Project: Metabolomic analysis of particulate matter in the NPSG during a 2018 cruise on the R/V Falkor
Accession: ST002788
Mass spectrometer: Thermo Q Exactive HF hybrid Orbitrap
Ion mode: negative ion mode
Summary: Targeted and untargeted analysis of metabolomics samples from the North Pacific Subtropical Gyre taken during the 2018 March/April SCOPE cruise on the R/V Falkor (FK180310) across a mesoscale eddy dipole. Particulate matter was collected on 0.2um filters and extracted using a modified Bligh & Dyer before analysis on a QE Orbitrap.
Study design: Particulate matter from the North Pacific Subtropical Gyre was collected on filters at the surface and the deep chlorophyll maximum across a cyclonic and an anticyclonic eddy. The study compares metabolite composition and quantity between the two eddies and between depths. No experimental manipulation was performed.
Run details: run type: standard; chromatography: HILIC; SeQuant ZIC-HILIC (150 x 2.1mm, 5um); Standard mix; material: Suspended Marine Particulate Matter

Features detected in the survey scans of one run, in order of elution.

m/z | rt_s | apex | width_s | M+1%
188.057 | 971 | 1.2e5 | 6 | -
94.029 | 971 | 1.2e5 | 16 | -
89.023 | 971 | 1.1e5 | 8 | -
225.089 | 971 | 1.0e5 | 7 | -
134.984 | 971 | 1.0e5 | 30 | -
60.957 | 972 | 1.9e5 | 5 | -
138.019 | 972 | 6.3e4 | 6 | -
61.009 | 973 | 1.5e5 | 54 | -
165.077 | 973 | 1.1e5 | 6 | -
118.040 | 974 | 5.9e5 | 10 | -
150.066 | 974 | 5.4e5 | 8 | -
175.062 | 974 | 4.5e5 | 10 | -
159.067 | 974 | 4.2e5 | 30 | -
166.061 | 974 | 2.3e5 | 7 | -
133.040 | 974 | 2.1e5 | 9 | -
96.056 | 974 | 1.7e5 | 33 | -
201.077 | 974 | 1.7e5 | 16 | -
134.071 | 974 | 1.6e5 | 10 | -
174.066 | 974 | 1.3e5 | 8 | -
89.013 | 974 | 1.3e5 | 5 | -
184.062 | 974 | 1.3e5 | 7 | -
191.057 | 974 | 1.2e5 | 11 | -
203.093 | 974 | 1.1e5 | 6 | -
108.056 | 974 | 1.1e5 | 6 | -
138.030 | 974 | 1.1e5 | 8 | -
99.044 | 974 | 1.1e5 | 18 | -
104.024 | 974 | 1.0e5 | 5 | -
83.993 | 974 | 1.0e5 | 22 | -
193.073 | 974 | 1.0e5 | 6 | -
191.093 | 974 | 9.8e4 | 13 | -
130.040 | 976 | 4.6e5 | 11 | -
90.009 | 976 | 4.0e5 | 7 | -
172.062 | 976 | 2.1e5 | 10 | -
116.024 | 976 | 2.1e5 | 8 | -
198.078 | 976 | 2.1e5 | 14 | -
146.035 | 976 | 2.0e5 | 11 | -
135.055 | 976 | 1.8e5 | 9 | -
96.008 | 976 | 1.8e5 | 9 | -
60.974 | 976 | 1.6e5 | 21 | -
216.089 | 976 | 1.5e5 | 13 | -
120.019 | 976 | 1.3e5 | 7 | -
60.869 | 977 | 5.1e5 | 12 | -
133.051 | 977 | 4.4e5 | 10 | -
110.043 | 977 | 1.4e5 | 10 | -
185.082 | 977 | 1.1e5 | 17 | -
78.918 | 978 | 1.1e5 | 33 | -
85.028 | 978 | 1.1e5 | 14 | -
76.997 | 981 | 1.3e5 | 6 | -
209.009 | 981 | 1.1e5 | 12 | -
61.017 | 982 | 5.0e5 | 8 | -
60.957 | 982 | 2.9e5 | 24 | -
255.233 | 982 | 2.4e5 | 89 | -
227.324 | 982 | 1.8e5 | 24 | -
127.039 | 982 | 9.2e4 | 8 | -
165.077 | 983 | 9.8e4 | 8 | -
198.956 | 983 | 7.9e4 | 12 | -
84.008 | 984 | 1.5e5 | 74 | -
346.872 | 985 | 1.1e5 | 13 | -
60.870 | 986 | 5.1e5 | 8 | -
157.015 | 986 | 1.5e5 | 44 | -
157.000 | 986 | 1.0e5 | 23 | -
116.927 | 987 | 2.5e5 | 43 | -
60.978 | 987 | 1.0e5 | 7 | -
311.897 | 988 | 1.1e5 | 22 | -
135.970 | 988 | 9.2e4 | 8 | -
160.051 | 989 | 1.9e5 | 10 | -
61.010 | 990 | 1.5e5 | 18 | -
96.976 | 990 | 6.9e4 | 11 | -
65.997 | 991 | 5.1e5 | 11 | -
110.035 | 991 | 5.0e5 | 4 | -
108.019 | 991 | 3.4e5 | 9 | -
147.067 | 991 | 3.1e5 | 10 | -
125.035 | 991 | 2.9e5 | 5 | -
114.019 | 991 | 2.6e5 | 4 | -
172.062 | 991 | 2.2e5 | 8 | -
94.003 | 991 | 2.2e5 | 6 | -
164.046 | 991 | 2.1e5 | 9 | -
69.008 | 991 | 2.1e5 | 9 | -
113.034 | 991 | 2.1e5 | 11 | -
190.073 | 991 | 2.0e5 | 9 | -
133.040 | 991 | 1.9e5 | 7 | -
67.029 | 991 | 1.5e5 | 11 | -
135.055 | 991 | 1.3e5 | 10 | -
138.030 | 991 | 1.3e5 | 12 | -
150.030 | 991 | 1.3e5 | 7 | -
178.061 | 991 | 1.2e5 | 31 | -
216.089 | 991 | 1.2e5 | 16 | -
120.019 | 991 | 1.2e5 | 5 | -
133.059 | 991 | 1.2e5 | 16 | -
112.039 | 991 | 1.1e5 | 11 | -
191.093 | 991 | 9.7e4 | 9 | -
191.057 | 991 | 9.2e4 | 7 | -
89.013 | 992 | 1.2e5 | 8 | -
94.963 | 992 | 1.0e5 | 7 | -
158.007 | 992 | 8.2e4 | 13 | -
174.066 | 993 | 1.6e5 | 13 | -
201.077 | 993 | 1.6e5 | 9 | -
183.067 | 993 | 1.4e5 | 12 | -
205.072 | 993 | 1.4e5 | 19 | -
185.082 | 993 | 1.4e5 | 10 | -
